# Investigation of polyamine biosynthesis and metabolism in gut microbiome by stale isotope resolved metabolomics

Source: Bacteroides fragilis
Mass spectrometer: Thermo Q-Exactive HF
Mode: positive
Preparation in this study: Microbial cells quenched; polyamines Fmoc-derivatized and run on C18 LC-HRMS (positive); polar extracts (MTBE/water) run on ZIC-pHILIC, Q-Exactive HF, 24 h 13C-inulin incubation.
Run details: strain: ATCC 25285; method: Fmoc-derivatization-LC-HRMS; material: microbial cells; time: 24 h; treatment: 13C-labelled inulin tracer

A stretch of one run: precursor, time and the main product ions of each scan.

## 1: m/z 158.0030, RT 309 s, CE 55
<peaks>
(78.9978,41.4%)
(97.0082,100.0%)
(106.9925,41.8%)
(120.0240,7.4%)
(125.0029,58.0%)
(130.0082,4.4%)
</peaks>

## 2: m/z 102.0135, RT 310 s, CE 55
<peaks>
(60.9873,12.7%)
(78.9977,32.2%)
(97.0081,100.0%)
</peaks>

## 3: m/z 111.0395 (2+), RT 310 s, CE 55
<peaks>
(55.0550,18.9%)
(67.0549,30.4%)
(68.0583,23.9%)
(68.9528,100.0%)
(68.9977,16.6%)
(69.0342,18.6%)
(69.0707,20.0%)
(70.9426,26.1%)
(71.1903,17.7%)
(83.0498,31.6%)
(84.0814,20.6%)
(86.9932,32.1%)
(87.9941,16.9%)
(96.5315,35.8%)
(100.0249,33.3%)
(105.0037,68.4%)
(105.5368,22.3%)
(106.0044,25.1%)
(107.0014,29.0%)
(123.0144,16.6%)
(128.0197,25.0%)
(208.2536,27.4%)
</peaks>

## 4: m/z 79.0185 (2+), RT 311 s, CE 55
<peaks>
(56.9656,33.0%)
(67.5107,4.9%)
(76.5159,9.9%)
(95.0497,5.5%)
(97.0082,100.0%)
(120.0240,16.6%)
</peaks>

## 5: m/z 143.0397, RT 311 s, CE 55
<peaks>
(58.9350,10.2%)
(60.9874,15.8%)
(63.0293,12.6%)
(72.0970,11.3%)
(78.9977,42.9%)
(84.9603,25.7%)
(97.0082,100.0%)
(120.0241,97.9%)
(138.0345,86.0%)
(143.0400,16.5%)
</peaks>

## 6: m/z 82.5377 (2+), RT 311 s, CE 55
<peaks>
(55.0552,8.3%)
(56.9656,71.7%)
(58.5055,4.7%)
(59.5219,4.8%)
(62.0248,5.2%)
(67.5106,15.2%)
(71.0299,100.0%)
(71.5303,6.2%)
(72.0287,8.8%)
(76.5159,11.3%)
(80.0350,22.4%)
(80.9321,4.8%)
(82.5378,20.2%)
(100.0249,25.0%)
(118.0354,5.5%)
(121.9583,4.4%)
(148.9693,4.9%)
</peaks>

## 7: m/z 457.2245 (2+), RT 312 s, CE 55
<peaks>
(65.7327,10.2%)
(70.0659,89.6%)
(72.0816,100.0%)
(73.2050,10.3%)
(84.0815,12.5%)
(84.4370,11.8%)
(86.0971,38.0%)
(89.0604,16.1%)
(91.0547,15.8%)
(107.0498,20.6%)
(113.0351,19.1%)
(120.0808,12.2%)
(130.0654,25.8%)
(133.1177,10.2%)
(136.0760,40.1%)
(141.1026,26.8%)
(169.0974,32.3%)
(179.0860,14.0%)
(202.1077,11.8%)
(207.8337,13.6%)
(207.8433,11.3%)
(211.1081,25.9%)
</peaks>

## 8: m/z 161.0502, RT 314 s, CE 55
<peaks>
(97.0081,11.5%)
(118.0655,6.5%)
(120.0239,9.8%)
(138.0343,100.0%)
(161.0503,14.3%)
</peaks>

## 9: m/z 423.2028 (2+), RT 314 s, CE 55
<peaks>
(60.8085,10.7%)
(63.1732,8.4%)
(68.3888,9.9%)
(68.5873,9.7%)
(70.0659,100.0%)
(72.0816,14.1%)
(77.5376,8.3%)
(81.0707,10.9%)
(84.0450,22.9%)
(84.0814,8.9%)
(86.0969,15.4%)
(89.0602,10.4%)
(120.0815,12.2%)
(124.0761,9.8%)
(179.0859,21.1%)
(278.0957,8.7%)
(286.9875,9.4%)
(333.4368,9.5%)
(391.1919,13.3%)
(393.4749,9.5%)
(559.3585,10.7%)
(801.7390,10.1%)
</peaks>

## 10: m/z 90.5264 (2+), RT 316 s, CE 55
<peaks>
(56.9656,33.3%)
(63.2749,5.5%)
(65.0394,12.0%)
(65.7612,5.6%)
(65.7846,5.4%)
(67.5107,5.0%)
(68.4178,5.4%)
(68.9529,100.0%)
(71.1762,5.1%)
(71.2168,4.9%)
(71.2617,4.5%)
(72.9379,8.8%)
(74.1448,4.6%)
(74.2668,5.3%)
(76.5159,10.1%)
(79.0186,6.0%)
(85.3661,4.6%)
(87.0047,7.4%)
(96.5316,6.1%)
(113.9641,33.8%)
(115.9646,5.9%)
(131.9746,10.7%)
</peaks>

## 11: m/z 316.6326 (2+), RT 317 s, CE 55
<peaks>
(70.0658,45.5%)
(72.0816,37.0%)
(81.0706,26.8%)
(84.0815,37.0%)
(86.0971,24.5%)
(91.0548,70.8%)
(91.9840,19.5%)
(123.1174,27.5%)
(130.0654,36.5%)
(144.0807,74.7%)
(145.0496,41.1%)
(175.0867,26.0%)
(176.0134,19.7%)
(178.0780,57.6%)
(179.0855,100.0%)
(180.0893,20.1%)
(202.1079,33.5%)
(206.6243,22.1%)
(206.6337,33.3%)
(294.0558,32.8%)
(304.8818,20.1%)
(308.6880,19.9%)
</peaks>

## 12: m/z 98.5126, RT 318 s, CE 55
<peaks>
(56.9656,100.0%)
(68.9529,29.7%)
(70.0659,4.1%)
(72.9380,4.2%)
(81.0706,4.2%)
</peaks>
